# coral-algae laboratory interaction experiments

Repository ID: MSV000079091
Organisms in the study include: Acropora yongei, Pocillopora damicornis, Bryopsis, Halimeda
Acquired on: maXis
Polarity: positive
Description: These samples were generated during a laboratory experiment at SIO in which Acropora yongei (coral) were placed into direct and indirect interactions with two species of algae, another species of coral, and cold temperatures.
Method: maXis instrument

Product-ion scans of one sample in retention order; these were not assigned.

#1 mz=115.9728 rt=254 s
Abundant: [88.9518]

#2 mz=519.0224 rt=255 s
Abundant: [130.1002,144.0794,336.9664,344.1576,386.4719,442.4823,443.5111,457.8342,480.4833,480.5322,498.4912,499.4911,507.4939,517.2631]

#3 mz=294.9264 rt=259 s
Abundant: [78.9124,116.9284,125.0051,136.9295,137.0649,158.9223,175.1233,188.0101,193.0525,198.8904,206.8817,214.9120,215.8874,252.9070]

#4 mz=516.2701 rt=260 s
Abundant: [128.0386,131.0818,185.0297,202.0682,250.0756,279.1526,283.8995,292.9041,345.3207,348.0119,377.6898,399.7606,436.2835,472.2480]

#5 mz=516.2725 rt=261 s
Abundant: [142.1222,144.1011,177.1259,202.0648,206.0447,211.1126,260.8893,329.1875,374.8554,380.8456,402.8594,432.7734,442.3302,497.0553]

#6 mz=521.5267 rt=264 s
Abundant: [205.9962,253.0399,258.0902,283.8897,292.9281,309.0696,412.1223,424.4659,433.9820,443.0331,451.4788,480.4846,489.4935,498.4927]

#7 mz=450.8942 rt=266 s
Abundant: [168.0808,179.1130,275.0474,319.3878,323.2296,327.8836,339.8482,351.6967,352.3681,396.8537,410.8373,414.8412,416.8708,432.2970]

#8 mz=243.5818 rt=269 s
Less abundant: [171.9331,180.0563,183.0110,184.9419,204.9130,207.9208]
Abundant: [130.0390,140.1427,144.0340,185.9021,199.9599,212.9199,221.9212,239.9554]

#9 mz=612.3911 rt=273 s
Abundant: [104.1094,123.0436,132.1017,132.1194,184.0802,236.9159,291.1506,306.1469,410.7946,436.1956,451.9482,548.7444,549.7741,579.4827]

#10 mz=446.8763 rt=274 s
Abundant: [144.0754,146.0741,193.9498,199.0134,262.9095,262.9352,275.0631,290.8996,306.8883,314.8435,332.8330,356.0201,363.7957,386.3665]

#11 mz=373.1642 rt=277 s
Less abundant: [156.0428,157.0329,202.0599,223.0868,260.9115,284.0970,318.8625,319.8537,329.8801,355.8973]
Abundant: [231.0684,336.8781,354.8849,356.8898]

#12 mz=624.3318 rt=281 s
Abundant: [162.1158,167.1026,241.1404,281.1794,293.0607,311.0782,399.0762,403.2863,404.2913,421.2983,428.8395,430.1786,456.9448,460.9528]

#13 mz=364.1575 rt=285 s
Abundant: [121.1038,130.9950,201.0087,201.0773,205.1176,217.0595,219.0544,251.9145,279.0589,282.1095,283.1237,284.8653,293.0545,317.2309]

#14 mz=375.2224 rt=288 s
Abundant: [118.9974,149.0084,152.0183,156.9407,167.0334,183.1213,185.9057,215.2547,233.1092,252.8592,260.8601,336.8707,351.0558,354.8818]

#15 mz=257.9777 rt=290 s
Less abundant: [91.0171,130.0323,157.9362,173.9307,198.0136,218.9499,234.9483,236.9520,240.8186,242.9584]
Abundant: [91.0550,198.9269,200.9263,216.9393]

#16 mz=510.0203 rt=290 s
Abundant: [169.1111,179.1213,182.0951,329.2187,334.0860,347.2257,348.1120,366.1186,388.8761,392.3300,405.1850,405.9217,429.8466,454.7979]

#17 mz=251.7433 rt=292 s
Less abundant: [148.0541,149.0447,164.9284,173.0636,193.1144,194.9100,203.9105,209.1527,212.9199,213.0375,216.9407]
Abundant: [159.1231,198.9318,234.9465]

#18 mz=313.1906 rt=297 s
Less abundant: [139.0056,155.9234,184.9768,233.9007,234.9003,235.1258,241.8683,269.9023]
Abundant: [136.9286,156.8882,183.0693,258.8977,276.9086,294.9219]

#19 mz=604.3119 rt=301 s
Abundant: [113.0570,129.0636,137.0942,149.0994,155.1102,161.0974,162.1059,167.1028,184.0731,203.1483,327.2291,401.2671,419.2749,520.4890]

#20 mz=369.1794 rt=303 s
Abundant: [121.0645,139.0244,163.1199,195.9178,210.0994,213.0782,219.0604,259.0938,261.8767,262.9352,290.9063,320.8755,336.8657,354.8772]

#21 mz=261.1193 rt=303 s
Abundant: [115.9696,131.0611,134.9401,137.9365,185.9086,194.0190,194.9079,198.9316,199.9293,200.9269,206.8899,212.9240,216.9408,218.9324]

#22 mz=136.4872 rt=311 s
Less abundant: [97.9588,106.0633,106.9641,108.9555,110.9465,115.9681,120.8852,120.9465,120.9661,124.9724,133.9817]
Abundant: [98.9534,116.9308,134.9400]

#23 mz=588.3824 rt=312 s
Less abundant: [185.0757,186.0788,223.1456,275.0473,284.9649,288.0981,299.0782,319.1351,334.0704,343.0917,405.3004,446.8476,497.9803]
Abundant: [184.0750]

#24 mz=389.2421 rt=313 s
Abundant: [140.0482,148.0388,158.9964,202.0990,227.0101,239.9979,282.8787,290.8917,310.8760,311.8825,318.8994,321.0203,338.1894,381.8886]

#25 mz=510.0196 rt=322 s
Abundant: [244.8990,260.1349,321.0638,349.3184,350.9553,370.8737,379.4573,414.3081,415.2029,422.8582,436.3163,440.0745,450.8586,474.8484]

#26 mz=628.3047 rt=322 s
Less abundant: [121.0690,132.1035,461.2933,567.3712]
Abundant: [184.0654,195.0019,207.9959,330.1184,335.2169,343.2325,370.0166,443.2805,443.3471,541.2545]

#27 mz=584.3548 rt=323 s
Less abundant: [175.1522,185.0725,186.0740,262.0273,306.1508,399.2539,410.8543,428.8241,429.8416,438.0919,523.2339,566.3399,582.3463]
Abundant: [184.0744]

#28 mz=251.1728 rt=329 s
Less abundant: [115.0271,133.0463,134.9427,141.0452,163.9587,180.9186,180.9400,186.0977,196.9624,221.9236,229.8961]
Abundant: [198.9300,216.9369,234.9523]

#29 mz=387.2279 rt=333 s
Abundant: [146.0213,147.0394,155.0262,161.0748,170.9974,182.9787,198.0946,207.9781,253.0756,282.8715,288.0785,300.8838,310.8725,385.2149]

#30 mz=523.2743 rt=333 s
Less abundant: [140.1426,153.0915,203.1566,275.0372,295.1724,337.0722,340.8975,424.4747]
Abundant: [321.0605,356.1512,357.1620,357.6568,442.4900,455.1091]

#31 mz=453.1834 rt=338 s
Abundant: [45.9625,136.9923,177.0285,185.0732,197.0240,203.1066,233.9019,255.0577,261.0171,281.1053,282.8547,323.2187,333.0685,378.7910]

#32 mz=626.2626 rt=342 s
Less abundant: [104.1076,417.2010,445.2922,454.7966,540.2021,551.2915]
Abundant: [207.9971,437.1823,505.2130,521.1971,523.2141,539.2096,541.2288,569.2903]

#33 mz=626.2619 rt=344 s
Abundant: [131.0885,207.9989,208.9973,283.0724,289.1395,315.1495,437.1975,500.1724,521.1933,523.2242,539.2047,541.2117,569.2794,569.3113]

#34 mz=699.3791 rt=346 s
Less abundant: [122.1082,276.1225,277.1253,312.1353,317.1749,331.2697,343.1814,449.2438,486.3640,531.2635,532.2625]
Abundant: [275.1227,530.2633,530.7654]

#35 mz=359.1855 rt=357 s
Less abundant: [116.0145,147.0609,235.1015]
Abundant: [147.0326,156.0382,179.0689,182.0366,197.1190,228.0625,237.0622,264.1347,278.1480,293.0550,357.1975]

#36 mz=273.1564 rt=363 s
Abundant: [97.9619,101.0099,110.0081,136.9279,140.9864,158.9237,172.9447,194.9105,198.9326,211.1025,216.9431,217.8967,233.9051,234.9539]

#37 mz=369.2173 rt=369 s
Abundant: [98.9899,117.0233,131.0066,147.0322,156.9679,162.9508,166.9590,193.0207,197.0925,207.9266,211.0228,217.0407,228.0705,367.1924]

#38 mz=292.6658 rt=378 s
Abundant: [104.1082,112.9917,125.0043,131.0251,149.1277,175.0366,180.9622,181.0552,184.0737,195.0677,202.0942,240.1005,261.9278,276.8987]

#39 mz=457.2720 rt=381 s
Less abundant: [128.0674,203.0845,209.0838,217.0614,313.2072,339.1763,351.3768,427.1707]
Abundant: [119.0844,169.0492,331.1525,339.1561,403.1606,421.1646]

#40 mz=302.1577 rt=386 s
Less abundant: [109.0217,158.9982,178.1004]
Abundant: [105.0683,119.0839,131.0006,133.0593,147.0319,156.0359,159.1156,173.1277,179.0404,236.1053,263.0953]

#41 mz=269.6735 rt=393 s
Abundant: [104.1068,162.9526,165.0227,168.9639,184.0683,196.9577,197.9019,210.8989,212.9191,241.1615,244.0352,253.9135,254.9982,265.0841]

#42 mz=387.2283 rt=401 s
Less abundant: [175.0440,197.1274,237.0811,292.8646]
Abundant: [129.0771,156.9829,180.0455,203.1011,211.1006,229.1240,261.1108,282.8925,299.1293,344.1352]

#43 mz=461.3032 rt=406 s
Less abundant: [156.0424,169.0486,197.0936,206.0011,225.0773,231.1458,307.1455,314.8907,340.1886,342.3077,362.9289,375.1889,417.2303]
Abundant: [333.1676]

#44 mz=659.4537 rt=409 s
Less abundant: [173.1415,282.9843,357.1867,371.0750,374.2317,376.9965,408.1819,418.6924,422.9259,448.1968,491.2495,494.9403]
Abundant: [341.2062,342.2092]

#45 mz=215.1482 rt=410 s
Abundant: [65.9252,96.9920,112.9215,119.0948,129.0678,134.9461,146.9173,165.0193,187.0510,189.9362,194.9086,198.9289,202.0227,208.9307]

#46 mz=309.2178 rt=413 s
Less abundant: [105.0742,123.0102,140.0505,167.0741,185.0252,189.9333,196.9289,205.9268,231.1790,251.0534,252.8965,281.8879,286.9270]
Abundant: [137.0594]

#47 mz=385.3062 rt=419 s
Abundant: [133.1064,140.0557,177.0253,207.0217,217.1199,251.9087,270.0694,279.8805,282.8831,311.8824,318.8839,328.8937,329.1656,362.9300]

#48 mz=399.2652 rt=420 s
Abundant: [169.0052,232.9366,259.0973,264.8510,266.2993,278.8691,279.0265,279.8737,289.1395,306.8750,314.8743,317.1681,330.3826,370.8742]

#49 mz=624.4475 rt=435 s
Abundant: [184.0745,238.0800,241.0741,249.0740,290.0770,353.2087,389.0493,412.2155,420.8420,443.1799,453.4470,457.7757,569.3222,621.4294]

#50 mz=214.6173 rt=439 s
Abundant: [109.0449,116.9740,124.0360,125.0434,128.9712,131.0012,133.0389,135.1165,156.9608,158.9347,164.9390,173.9360,183.9295,200.9477]

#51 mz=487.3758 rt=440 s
Less abundant: [184.9424,295.0865,305.0635,350.8967,368.2051,369.1965,370.8020,377.9958,383.1595,392.0789,392.8351,410.8505,412.8307]
Abundant: [367.2010]

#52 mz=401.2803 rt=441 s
Less abundant: [91.0549,175.0256,192.9626,214.9287,236.1454,240.8801,293.8488,312.8308,333.0217,345.2279,355.1728,399.3826,399.4453]
Abundant: [399.3094]

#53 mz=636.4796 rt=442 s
Less abundant: [111.0973,148.9040,184.1116,185.0743,186.0818,195.1422,329.2102,330.2185,332.8501,392.7117,482.3904,534.1615,603.1196]
Abundant: [184.0749]

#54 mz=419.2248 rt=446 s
Less abundant: [156.9833,170.9979,172.0003,214.9139,221.0496,247.0884,296.8838,310.1181,317.1363,322.9194]
Abundant: [309.1213,323.1816,401.2042,402.2071]

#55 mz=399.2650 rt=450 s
Less abundant: [138.0366,182.1105,182.1293,184.0798,186.9258,211.0654,237.1204,244.0849,271.1346,283.2656,305.7949,341.2319]
Abundant: [341.1855,342.1852]

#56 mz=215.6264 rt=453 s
Abundant: [95.0147,96.9920,97.0135,97.9955,105.0723,134.9391,137.0396,137.9433,146.0426,164.9231,179.1367,184.9441,203.1234,213.9215]

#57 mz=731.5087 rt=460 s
Low abundance: [250.9783,274.1473,275.1494,325.8514,354.7607,400.2482,401.2475,638.1574]
Less abundant: [273.1502,355.2830,356.2274,359.2491,399.2475]
Abundant: [355.2242]

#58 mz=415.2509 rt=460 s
Less abundant: [184.0074,189.0251,278.1267,279.0758,280.1263,294.1265,299.1636,316.8560,357.8644]
Abundant: [104.1066,252.9350,295.1913,313.2144,339.1619]

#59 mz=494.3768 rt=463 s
Less abundant: [149.0937,209.0322,258.1128,306.2312,324.3834,327.8832,336.9635,340.3590,341.3646,370.7942,389.8496,410.8199]
Abundant: [322.3512,323.3473]

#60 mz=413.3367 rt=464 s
Abundant: [125.0635,184.0807,206.9077,212.0092,213.1659,222.0965,255.1571,293.1926,293.3266,302.9037,332.8593,370.2278,383.0296,403.2749]
